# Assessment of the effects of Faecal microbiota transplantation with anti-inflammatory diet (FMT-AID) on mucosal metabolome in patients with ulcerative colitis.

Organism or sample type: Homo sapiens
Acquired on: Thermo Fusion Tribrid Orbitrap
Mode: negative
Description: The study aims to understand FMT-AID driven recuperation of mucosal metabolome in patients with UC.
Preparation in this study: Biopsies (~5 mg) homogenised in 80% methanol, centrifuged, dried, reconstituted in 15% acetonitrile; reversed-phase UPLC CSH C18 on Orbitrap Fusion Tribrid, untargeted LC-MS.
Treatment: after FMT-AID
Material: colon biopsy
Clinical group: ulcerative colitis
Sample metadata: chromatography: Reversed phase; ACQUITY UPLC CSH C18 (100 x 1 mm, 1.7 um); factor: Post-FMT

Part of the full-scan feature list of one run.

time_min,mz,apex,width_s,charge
11.82,312.9735,1.6e4,15,-
11.82,425.1108,1.5e4,17,-
11.82,324.8832,1.5e4,24,-
11.85,464.3157,2.0e5,12,1
11.85,192.9290,1.9e5,61,-
11.85,748.5711,1.3e5,29,-
11.85,522.2850,1.3e5,40,1
11.85,209.0950,1.2e5,95,-
11.85,146.9613,9.2e4,70,-
11.85,304.9146,7.3e4,40,-
11.85,328.9043,5.5e4,64,-
11.85,341.1798,3.9e4,158,-
11.85,528.2650,2.8e4,35,-
11.85,396.8919,2.7e4,57,-
11.85,328.8903,2.0e4,40,-
11.85,618.3795,1.7e4,9,-
11.85,217.9526,1.6e4,49,-
11.85,532.3036,1.4e4,9,-
11.88,435.2525,1.1e5,31,1
11.88,571.2903,1.0e5,33,-
11.88,512.2700,4.8e4,36,-
11.88,322.8875,4.4e4,35,-
11.88,510.2543,3.2e4,47,-
11.88,496.2692,2.6e4,31,-
11.88,254.6233,2.2e4,33,-
11.88,455.1433,1.9e4,24,-
11.88,369.1281,1.7e4,19,-
11.88,534.3581,1.6e4,9,-
11.88,578.3479,1.2e4,14,-
11.88,734.5557,1.2e4,19,-
11.90,172.9915,1.5e5,54,-
11.90,409.2370,6.8e4,31,1
11.90,148.9188,3.9e4,50,-
11.90,130.9292,3.4e4,45,-
11.90,372.9023,2.9e4,42,-
11.90,390.8751,2.1e4,42,-
11.90,440.8900,1.9e4,50,-
11.90,383.1436,1.8e4,28,-
11.90,552.3324,1.7e4,19,-
11.90,136.9323,1.7e4,87,-
11.90,174.9516,1.3e4,61,-
11.90,396.1472,1.2e4,14,-
11.93,117.9361,4.2e4,37,-
11.93,307.0289,4.1e4,26,-
11.93,191.0748,3.3e4,100,-
11.93,243.0336,3.1e4,43,-
11.93,818.5496,2.6e4,33,-
11.93,212.0025,2.0e4,33,-
11.93,159.9469,1.8e4,33,-
11.93,336.1603,1.5e4,22,-
11.96,101.9337,2.6e5,63,-
11.96,98.9391,1.2e5,40,-
11.96,168.8363,9.7e4,12,-
11.96,207.0123,7.1e4,31,-
11.96,136.8721,2.4e4,10,-
11.96,257.0494,2.2e4,40,-
11.96,130.9470,2.0e4,24,-
11.96,737.5392,1.7e4,21,-
11.96,115.9253,1.6e4,19,-
11.96,134.8752,1.5e4,7,-
11.96,171.0122,1.4e4,17,-
11.96,311.1800,1.2e4,7,-
11.99,170.8333,1.5e5,12,-
11.99,310.9316,1.4e5,64,-
11.99,133.9235,9.1e4,42,-
11.99,172.8303,7.3e4,12,-
11.99,102.9320,7.1e4,38,-
11.99,198.9317,4.6e4,70,-
11.99,136.8629,3.7e4,10,-
11.99,174.8292,3.0e4,10,-
11.99,188.9029,2.7e4,42,-
11.99,284.8782,2.2e4,26,-
11.99,134.9218,2.0e4,38,-
11.99,172.8320,2.0e4,9,-
11.99,179.0713,1.7e4,88,-
11.99,209.9192,1.6e4,40,-
11.99,174.8275,1.5e4,9,-
11.99,197.0093,1.4e4,16,-
11.99,250.8879,1.3e4,44,-
12.02,117.9189,1.9e5,43,-
12.02,191.9463,1.4e5,49,-
12.02,110.9758,3.8e4,82,-
12.02,259.9341,3.4e4,49,-
12.02,134.8660,3.2e4,9,-
12.02,135.0303,2.5e4,122,-
12.02,176.9603,2.0e4,68,-
12.02,318.8757,2.0e4,56,-
12.02,243.8997,1.9e4,11,-
12.02,145.9416,1.7e4,99,-
12.02,201.8592,1.5e4,9,-
12.02,182.0096,1.4e4,14,-
12.02,386.8634,1.3e4,35,-
12.02,266.9195,1.3e4,18,-
12.05,215.9220,1.7e5,26,-
12.05,378.9192,6.4e4,61,-
12.05,200.8590,6.1e4,19,-
12.05,191.9189,6.0e4,21,-
12.05,197.9633,3.1e4,30,-
12.05,136.8943,2.1e4,37,-
12.05,98.9490,1.8e4,33,-
